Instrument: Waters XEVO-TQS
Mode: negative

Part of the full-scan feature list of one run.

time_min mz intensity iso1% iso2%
4.89 310.813 7.3e5 - -
4.89 156.719 5.0e5 - -
4.94 233.031 1.7e6 - -
4.94 282.774 1.7e6 - -
4.94 141.097 1.5e6 - -
4.94 240.138 1.2e6 - -
4.94 282.838 1.2e6 - -
4.94 202.814 1.1e6 - -
4.94 174.261 9.9e5 - -
4.94 293.145 9.4e5 - -
4.94 325.473 8.2e5 - -
4.94 282.710 7.2e5 - -
4.94 178.934 6.5e5 - -
4.94 178.678 6.4e5 - -
4.98 201.150 2.4e6 - -
4.98 160.944 2.1e6 - -
4.98 154.734 2.0e6 - -
4.98 167.154 1.4e6 - -
4.98 114.464 1.2e6 - -
4.98 161.072 1.0e6 - -
4.98 118.625 8.7e5 - -
4.98 241.290 6.3e5 - -
4.98 324.577 5.6e5 - -
5.02 94.552 3.5e6 - -
5.02 255.310 2.9e6 - -
5.02 94.488 2.7e6 - -
5.02 114.848 2.3e6 - -
5.02 140.969 1.4e6 - -
5.02 62.283 1.2e6 - -
5.02 220.612 9.2e5 - -
5.02 220.804 8.8e5 - -
5.02 167.346 7.4e5 - -
5.02 238.153 4.5e5 - -
5.07 255.182 2.2e6 - -
5.07 167.026 1.6e6 - -
5.07 238.985 1.2e6 - -
5.07 255.566 7.9e5 - -
5.11 166.834 1.5e6 - -
5.16 200.637 2.4e6 - -
5.16 61.899 2.4e6 - -
5.16 201.214 2.3e6 - -
5.16 166.706 1.0e6 - -
5.16 248.844 6.5e5 - -
5.20 194.748 3.6e6 - -
5.20 200.701 2.3e6 - -
5.20 236.617 1.4e6 - -
5.20 158.639 1.3e6 - -
5.20 158.832 1.3e6 - -
5.20 283.158 1.2e6 - -
5.20 59.722 1.0e6 - -
5.20 274.003 9.4e5 - -
5.20 159.152 9.3e5 - -
5.20 237.129 8.3e5 - -
5.20 195.324 7.2e5 - -
5.20 201.918 6.5e5 - -
5.20 158.896 6.4e5 - -
5.24 95.000 4.0e6 - -
5.24 201.022 2.6e6 - -
5.24 154.606 2.5e6 - -
5.24 154.862 2.4e6 - -
5.24 95.256 2.4e6 - -
5.24 274.836 1.6e6 - -
5.24 119.265 1.3e6 - -
5.24 203.134 1.2e6 - -
5.24 161.200 1.1e6 - -
5.24 166.514 1.1e6 - -
5.29 95.192 3.4e6 - -
5.29 94.808 3.1e6 - -
5.29 200.958 2.6e6 - -
5.29 255.502 1.5e6 - -
5.29 167.218 1.5e6 - -
5.29 221.316 1.0e6 - -
5.29 203.070 1.0e6 - -
5.29 199.037 8.9e5 - -
5.29 167.282 7.7e5 - -
5.29 202.686 7.2e5 - -
5.33 200.894 3.1e6 - -
5.33 201.086 3.0e6 - -
5.33 200.829 2.4e6 - -
5.33 200.573 2.3e6 - -
5.33 200.765 2.3e6 - -
5.33 201.278 2.2e6 - -
5.33 157.167 1.3e6 - -
5.33 173.941 1.1e6 - -
5.33 241.034 8.4e5 - -
5.33 338.917 7.9e5 - -
5.33 273.555 6.9e5 - -
5.33 60.043 5.8e5 - -
5.38 240.842 1.1e6 - -
5.38 201.982 9.1e5 - -
5.38 234.952 8.5e5 - -
5.42 195.196 2.9e6 - -
5.42 255.118 1.7e6 - -
5.42 118.945 1.4e6 - -
5.42 232.583 1.1e6 - -
5.42 141.161 1.1e6 - -
5.42 115.232 1.1e6 - -
5.42 119.201 1.1e6 - -
5.46 201.342 1.5e6 - -
5.46 232.775 1.2e6 - -
5.46 118.817 1.0e6 - -
5.46 61.515 9.8e5 - -
5.46 195.772 8.3e5 - -
5.46 273.811 8.1e5 - -
5.46 267.154 6.9e5 - -
5.51 196.924 1.5e6 - -
5.51 241.226 6.8e5 - -
5.55 203.262 1.7e6 - -
5.55 119.073 1.7e6 - -
5.55 200.509 1.1e6 - -
5.55 232.839 6.2e5 - -
5.55 239.049 6.1e5 - -
5.55 238.921 5.3e5 - -
5.60 174.453 2.6e6 - -
5.60 218.755 1.5e6 - -
5.60 325.089 1.0e6 - -
5.60 325.153 7.9e5 - -
5.64 175.285 4.0e6 - -
5.64 218.243 3.8e6 - -
5.64 218.371 2.0e6 - -
5.64 202.686 1.4e6 - -
5.64 218.627 1.3e6 - -
5.64 248.652 1.3e6 - -
5.64 253.197 1.3e6 - -
5.64 218.691 1.2e6 - -
5.64 132.966 1.1e6 - -
5.64 272.595 8.1e5 - -
5.68 218.115 4.4e6 - -
5.68 217.795 3.8e6 - -
5.68 217.603 3.7e6 - -
5.68 217.667 3.3e6 - -
5.68 174.517 2.6e6 - -
5.68 175.349 2.4e6 - -
5.68 374.381 2.3e6 - -
5.68 219.139 2.1e6 - -
5.68 332.835 1.6e6 - -
5.68 333.027 1.5e6 - -
5.68 203.070 1.3e6 - -
5.68 375.982 1.3e6 - -
5.68 202.558 8.4e5 - -
5.68 252.813 8.4e5 - -
5.68 533.005 8.4e5 - -
5.68 298.970 8.2e5 - -
5.68 220.548 7.4e5 - -
5.73 374.957 4.4e6 - -
5.73 218.179 3.9e6 - -
5.73 217.539 3.8e6 - -
5.73 374.445 3.8e6 - -
5.73 374.509 3.8e6 - -
5.73 220.868 1.9e6 - -
5.73 221.124 1.7e6 - -
5.73 220.996 1.7e6 - -
5.73 219.075 1.6e6 - -
5.73 376.238 1.3e6 - -
5.73 220.676 1.1e6 - -
5.73 248.716 1.0e6 - -
5.73 167.282 9.7e5 - -
5.73 291.160 9.1e5 - -
5.73 157.039 7.9e5 - -
5.73 333.219 7.5e5 - -
5.73 118.689 6.2e5 - -
5.77 375.149 4.5e6 - -
5.77 374.573 4.3e6 - -
5.77 94.936 4.3e6 - -
5.77 375.661 2.0e6 - -
5.77 202.942 2.0e6 - -
5.77 332.899 1.9e6 - -
5.77 332.963 1.8e6 - -
5.77 333.283 1.6e6 - -
5.77 62.155 1.5e6 - -
5.77 133.094 1.5e6 - -
5.77 221.252 1.4e6 - -
5.77 220.740 1.4e6 - -
5.77 132.838 1.3e6 - -
5.77 221.316 1.2e6 - -
5.77 202.878 1.1e6 - -
5.77 173.749 1.1e6 - -
5.77 375.853 9.4e5 - -
5.77 195.708 9.4e5 - -
5.77 218.499 8.5e5 - -
5.77 160.624 7.4e5 - -
5.77 118.753 7.3e5 - -
5.77 249.228 6.3e5 - -
5.82 217.987 4.2e6 - -
5.82 375.277 3.3e6 - -
5.82 375.341 2.6e6 - -
5.82 220.804 1.8e6 - -
5.82 218.819 1.6e6 - -
5.82 333.155 1.3e6 - -
5.82 283.414 1.2e6 - -
5.82 290.648 1.1e6 - -
5.82 332.515 8.1e5 - -
5.82 195.836 6.3e5 - -
5.82 157.167 5.8e5 - -
5.86 218.051 4.2e6 - -
5.86 217.731 3.8e6 - -
5.86 218.307 2.9e6 - -
5.86 219.011 2.9e6 - -
5.86 218.947 1.9e6 - -
5.86 174.389 1.8e6 - -
